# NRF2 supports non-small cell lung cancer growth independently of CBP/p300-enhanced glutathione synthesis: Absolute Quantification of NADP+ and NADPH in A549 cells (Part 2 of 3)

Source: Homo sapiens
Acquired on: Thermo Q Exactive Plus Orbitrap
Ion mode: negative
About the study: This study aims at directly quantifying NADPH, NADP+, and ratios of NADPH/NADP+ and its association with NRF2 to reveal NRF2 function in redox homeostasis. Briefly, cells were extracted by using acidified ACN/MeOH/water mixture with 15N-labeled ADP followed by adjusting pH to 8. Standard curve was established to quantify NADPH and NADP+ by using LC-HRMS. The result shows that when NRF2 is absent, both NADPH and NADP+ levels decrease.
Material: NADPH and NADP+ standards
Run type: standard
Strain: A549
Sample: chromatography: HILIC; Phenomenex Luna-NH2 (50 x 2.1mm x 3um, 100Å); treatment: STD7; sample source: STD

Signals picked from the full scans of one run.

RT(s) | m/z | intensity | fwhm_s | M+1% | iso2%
14 | 60.017 | 2.9e6 | 1 | - | -
14 | 154.948 | 6.5e6 | 2 | - | -
15 | 61.989 | 4.7e6 | 2 | - | -
16 | 61.988 | 5.0e6 | 3 | - | -
16 | 174.992 | 4.5e6 | 4 | - | -
16 | 156.057 | 7.8e6 | 9 | - | -
16 | 154.948 | 6.4e6 | 2 | - | -
17 | 142.020 | 2.6e6 | 2 | - | -
18 | 65.015 | 3.6e6 | 6 | - | -
18 | 142.020 | 2.5e6 | 3 | - | -
19 | 61.988 | 5.2e6 | 3 | - | -
22 | 142.020 | 2.8e6 | 3 | - | -
23 | 61.988 | 5.4e6 | 8 | - | -
23 | 127.002 | 3.4e6 | 8 | - | -
24 | 174.993 | 6.8e6 | 10 | - | -
24 | 142.020 | 3.4e6 | 4 | - | -
25 | 239.060 | 6.8e7 | 4 | - | -
25 | 127.002 | 3.7e6 | 4 | - | -
25 | 299.081 | 1.6e6 | 4 | - | -
25 | 223.028 | 1.0e8 | 4 | - | -
25 | 224.028 | 1.4e7 | 4 | 8 | 6
25 | 225.025 | 1.1e7 | 4 | 3 | 3
25 | 240.059 | 8.7e6 | 4 | 12 | 6
25 | 241.057 | 6.9e6 | 4 | 3 | 3
25 | 60.017 | 3.1e6 | 2 | - | -
27 | 60.017 | 3.6e6 | 5 | - | -
27 | 154.948 | 7.1e6 | 5 | - | -
28 | 172.958 | 5.4e6 | 7 | - | -
28 | 154.948 | 7.6e6 | 2 | - | -
29 | 200.120 | 1.1e7 | 15 | 13 | 1
29 | 186.104 | 2.6e6 | 55 | 12 | -
29 | 172.088 | 1.1e8 | 56 | 11 | 1
29 | 156.057 | 1.2e7 | 10 | 9 | -
29 | 214.135 | 7.1e6 | 58 | 14 | 1
30 | 175.043 | 1.8e6 | 17 | - | -
30 | 61.018 | 3.0e6 | 2 | - | -
31 | 61.988 | 4.9e6 | 2 | - | -
31 | 388.156 | 1.9e6 | 2 | 25 | 4
32 | 61.988 | 5.2e6 | 3 | - | -
34 | 60.017 | 3.4e6 | 4 | - | -
34 | 142.020 | 2.7e6 | 4 | - | -
35 | 61.018 | 2.9e6 | 2 | - | -
36 | 172.958 | 4.5e6 | 2 | - | -
36 | 60.017 | 3.5e6 | 3 | - | -
36 | 154.948 | 6.4e6 | 3 | - | -
36 | 127.002 | 3.0e6 | 7 | - | -
37 | 283.264 | 4.4e7 | 2 | 19 | 2
37 | 142.020 | 3.1e6 | 2 | - | -
37 | 311.169 | 1.6e6 | 2 | 17 | 5
38 | 154.948 | 6.0e6 | 4 | - | -
38 | 60.017 | 3.6e6 | 3 | - | -
38 | 255.233 | 5.2e7 | 2 | 17 | 1
40 | 156.057 | 7.9e6 | 7 | - | -
40 | 223.020 | 3.7e6 | 9 | 6 | -
40 | 142.020 | 3.4e6 | 3 | - | -
40 | 60.017 | 3.2e6 | 1 | - | -
40 | 127.002 | 3.5e6 | 5 | - | -
40 | 293.176 | 2.2e6 | 2 | 17 | -
41 | 61.018 | 2.8e6 | 1 | - | -
41 | 248.973 | 4.6e7 | 2 | 2 | -
41 | 135.971 | 1.3e7 | 2 | 2 | 4
41 | 61.988 | 7.2e6 | 3 | - | -
41 | 112.986 | 2.9e6 | 2 | 2 | -
41 | 68.996 | 1.7e6 | 2 | - | -
41 | 148.008 | 4.4e6 | 2 | 4 | 5
41 | 299.006 | 5.2e6 | 15 | 9 | 1
41 | 60.017 | 3.4e6 | 1 | - | -
42 | 217.003 | 1.0e8 | 18 | 7 | 1
42 | 61.988 | 9.2e6 | 1 | - | -
42 | 174.992 | 7.3e6 | 18 | 4 | 1
42 | 374.992 | 6.4e6 | 4 | 10 | 2
42 | 220.996 | 2.4e6 | 11 | 7 | -
42 | 201.026 | 2.2e6 | 24 | 9 | 14
42 | 65.015 | 3.1e6 | 10 | - | -
43 | 60.017 | 3.3e6 | 2 | - | -
43 | 61.988 | 1.1e7 | 2 | - | -
43 | 154.948 | 3.4e6 | 2 | - | -
43 | 65.015 | 3.0e6 | 3 | - | -
44 | 60.017 | 3.6e6 | 2 | - | -
45 | 61.988 | 9.7e6 | 3 | - | -
45 | 60.017 | 2.9e6 | 1 | - | -
46 | 61.018 | 3.0e6 | 3 | - | -
47 | 154.948 | 5.1e6 | 4 | - | -
47 | 60.017 | 3.2e6 | 3 | - | -
48 | 61.988 | 8.3e6 | 10 | - | -
51 | 154.948 | 6.1e6 | 4 | - | -
51 | 60.017 | 3.0e6 | 2 | - | -
52 | 60.017 | 3.1e6 | 2 | - | -
53 | 172.958 | 4.7e6 | 11 | - | -
53 | 65.015 | 3.3e6 | 4 | - | -
54 | 142.020 | 2.3e6 | 3 | - | -
54 | 154.948 | 6.9e6 | 3 | 0 | -
55 | 60.017 | 3.2e6 | 5 | - | -
55 | 154.948 | 6.7e6 | 3 | - | -
56 | 172.958 | 4.8e6 | 4 | - | -
56 | 142.020 | 2.3e6 | 3 | - | -
57 | 61.988 | 4.8e6 | 1 | - | -
57 | 65.015 | 3.2e6 | 3 | - | -
58 | 172.958 | 4.8e6 | 5 | - | -
58 | 60.017 | 2.9e6 | 1 | 3 | -
